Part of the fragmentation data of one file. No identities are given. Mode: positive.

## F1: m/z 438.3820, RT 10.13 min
m/z: 239.1523, ab: 100; m/z: 239.1498, ab: 92; m/z: 240.1553, ab: 63; m/z: 133.0888, ab: 60; m/z: 371.1670, ab: 47;
m/z: 355.1828, ab: 39; m/z: 421.3534, ab: 39; m/z: 421.3631, ab: 33; m/z: 97.9699, ab: 30; m/z: 327.3076, ab: 30;
m/z: 358.1284, ab: 29; m/z: 239.1547, ab: 28; m/z: 135.1201, ab: 27; m/z: 240.1528, ab: 27; m/z: 239.1474, ab: 26;
m/z: 342.2464, ab: 25; m/z: 397.1904, ab: 25; m/z: 180.9715, ab: 24; m/z: 97.9809, ab: 22; m/z: 355.1798, ab: 22;
m/z: 240.2900, ab: 22; m/z: 422.3628, ab: 21; m/z: 133.0997, ab: 20; m/z: 239.1596, ab: 20; m/z: 133.0906, ab: 19;
m/z: 252.2321, ab: 19; m/z: 361.2272, ab: 19; m/z: 384.2961, ab: 19

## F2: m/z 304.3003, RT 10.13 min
m/z: 304.3034, ab: 100; m/z: 304.3006, ab: 36; m/z: 304.2979, ab: 31; m/z: 111.0826, ab: 7; m/z: 224.8398, ab: 1

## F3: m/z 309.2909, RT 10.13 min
m/z: 309.2939, ab: 100; m/z: 309.2911, ab: 34; m/z: 133.0870, ab: 16; m/z: 263.2804, ab: 16; m/z: 249.2618, ab: 14;
m/z: 111.1159, ab: 13; m/z: 249.2593, ab: 11; m/z: 141.0453, ab: 10; m/z: 124.1225, ab: 9; m/z: 249.2568, ab: 8;
m/z: 262.2634, ab: 8; m/z: 137.1316, ab: 4

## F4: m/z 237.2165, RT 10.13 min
m/z: 179.1838, ab: 100; m/z: 107.0869, ab: 99; m/z: 109.0698, ab: 97; m/z: 165.0943, ab: 96; m/z: 157.1615, ab: 80;
m/z: 97.0679, ab: 34; m/z: 177.1673, ab: 32

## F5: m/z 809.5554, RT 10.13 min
m/z: 809.5593, ab: 100; m/z: 809.5638, ab: 29; m/z: 770.3395, ab: 28; m/z: 809.5503, ab: 20

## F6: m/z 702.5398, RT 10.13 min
m/z: 702.5362, ab: 100; m/z: 702.5320, ab: 85; m/z: 141.1711, ab: 65; m/z: 702.5488, ab: 49; m/z: 129.0562, ab: 45;
m/z: 133.0888, ab: 43; m/z: 227.1275, ab: 41; m/z: 251.2417, ab: 41; m/z: 702.5404, ab: 36; m/z: 133.0906, ab: 34;
m/z: 544.0580, ab: 34; m/z: 598.9756, ab: 34; m/z: 667.3887, ab: 32; m/z: 180.1836, ab: 30; m/z: 435.0840, ab: 30;
m/z: 602.5157, ab: 29; m/z: 504.3070, ab: 26; m/z: 685.5302, ab: 26; m/z: 387.2105, ab: 25; m/z: 539.3979, ab: 25;
m/z: 680.0054, ab: 25; m/z: 700.4853, ab: 22; m/z: 702.5446, ab: 22; m/z: 668.4343, ab: 22; m/z: 531.3793, ab: 20;
m/z: 679.2803, ab: 20; m/z: 213.1205, ab: 20; m/z: 503.3138, ab: 20

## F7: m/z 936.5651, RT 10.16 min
m/z: 936.5691, ab: 100; m/z: 133.0888, ab: 57; m/z: 173.1185, ab: 51; m/z: 101.0629, ab: 46; m/z: 936.5787, ab: 43;
m/z: 175.0931, ab: 43; m/z: 105.0719, ab: 34; m/z: 936.5739, ab: 28; m/z: 101.0645, ab: 28; m/z: 102.0630, ab: 26;
m/z: 133.0870, ab: 24; m/z: 101.0597, ab: 23; m/z: 173.1206, ab: 23; m/z: 122.0711, ab: 23; m/z: 920.5770, ab: 19;
m/z: 165.0963, ab: 19; m/z: 919.5225, ab: 19; m/z: 117.0705, ab: 15; m/z: 134.0897, ab: 15; m/z: 936.5594, ab: 14;
m/z: 936.5546, ab: 13; m/z: 850.2734, ab: 4

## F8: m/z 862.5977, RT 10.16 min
m/z: 105.0703, ab: 100; m/z: 105.0735, ab: 56; m/z: 121.0658, ab: 48; m/z: 149.0976, ab: 39; m/z: 125.0626, ab: 34;
m/z: 133.0906, ab: 31; m/z: 106.0754, ab: 28; m/z: 191.1096, ab: 24; m/z: 812.5836, ab: 24; m/z: 650.3729, ab: 23;
m/z: 253.1641, ab: 18; m/z: 635.4078, ab: 13; m/z: 135.1495, ab: 5

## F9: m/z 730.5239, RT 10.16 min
m/z: 103.0408, ab: 100; m/z: 133.0870, ab: 76; m/z: 730.5294, ab: 52; m/z: 730.5337, ab: 40; m/z: 103.0392, ab: 29;
m/z: 103.0424, ab: 21; m/z: 134.0952, ab: 19; m/z: 148.0729, ab: 19; m/z: 471.2774, ab: 17; m/z: 547.3287, ab: 17;
m/z: 133.0888, ab: 16; m/z: 519.3867, ab: 16; m/z: 235.1225, ab: 14; m/z: 207.1214, ab: 14; m/z: 103.0777, ab: 13;
m/z: 730.5251, ab: 13; m/z: 518.2960, ab: 12; m/z: 151.1481, ab: 11; m/z: 730.5209, ab: 10; m/z: 230.1430, ab: 10;
m/z: 730.5166, ab: 9; m/z: 666.5032, ab: 8; m/z: 117.0945, ab: 5; m/z: 517.2927, ab: 5

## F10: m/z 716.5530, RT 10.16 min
m/z: 716.5533, ab: 100; m/z: 133.0888, ab: 44; m/z: 503.3067, ab: 16; m/z: 503.3138, ab: 8; m/z: 133.0797, ab: 6;
m/z: 663.2312, ab: 6; m/z: 177.1084, ab: 5; m/z: 504.3070, ab: 5; m/z: 134.0915, ab: 5; m/z: 175.1036, ab: 4;
m/z: 327.2104, ab: 4; m/z: 177.1168, ab: 4; m/z: 496.3785, ab: 4; m/z: 635.4157, ab: 4; m/z: 265.1684, ab: 3;
m/z: 505.3153, ab: 2; m/z: 700.5020, ab: 2

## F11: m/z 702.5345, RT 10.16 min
m/z: 133.0888, ab: 100; m/z: 702.5362, ab: 83; m/z: 702.5404, ab: 67; m/z: 702.5320, ab: 54; m/z: 702.5446, ab: 49;
m/z: 177.1168, ab: 43; m/z: 153.0913, ab: 40; m/z: 504.3141, ab: 38; m/z: 504.3176, ab: 38; m/z: 504.3212, ab: 36;
m/z: 127.1157, ab: 35; m/z: 504.3070, ab: 34; m/z: 133.0851, ab: 31; m/z: 503.3209, ab: 30; m/z: 686.4614, ab: 29;
m/z: 504.3318, ab: 27; m/z: 702.5278, ab: 26; m/z: 221.1491, ab: 25; m/z: 503.3103, ab: 25; m/z: 682.5007, ab: 24;
m/z: 460.2788, ab: 20; m/z: 644.0491, ab: 20; m/z: 503.3174, ab: 17; m/z: 505.3153, ab: 16; m/z: 687.5052, ab: 16;
m/z: 645.9916, ab: 14; m/z: 504.3105, ab: 12; m/z: 443.1407, ab: 10

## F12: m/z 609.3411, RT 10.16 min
m/z: 609.3424, ab: 100; m/z: 609.3347, ab: 97; m/z: 609.3463, ab: 81; m/z: 609.3502, ab: 32; m/z: 607.4014, ab: 13;
m/z: 513.3324, ab: 12; m/z: 595.3572, ab: 9

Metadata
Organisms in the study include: Penicillium atramentosum, Vibrio cholerae O1 biovar El Tor
Acquired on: timsTOF fleX
Preparation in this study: LC-TIMS-MS/MS and MALDI-TIMS-qTOF imaging on a timsTOF fleX; samples at 1 mg/mL in methanol.
Run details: method: timsTOF fleX
Data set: TIMSCONVERT Raw Data LC-TIMS-MS/MS MALDI-TIMS-qTOF-DD MAALDI-TIMS-qTOF-IMS
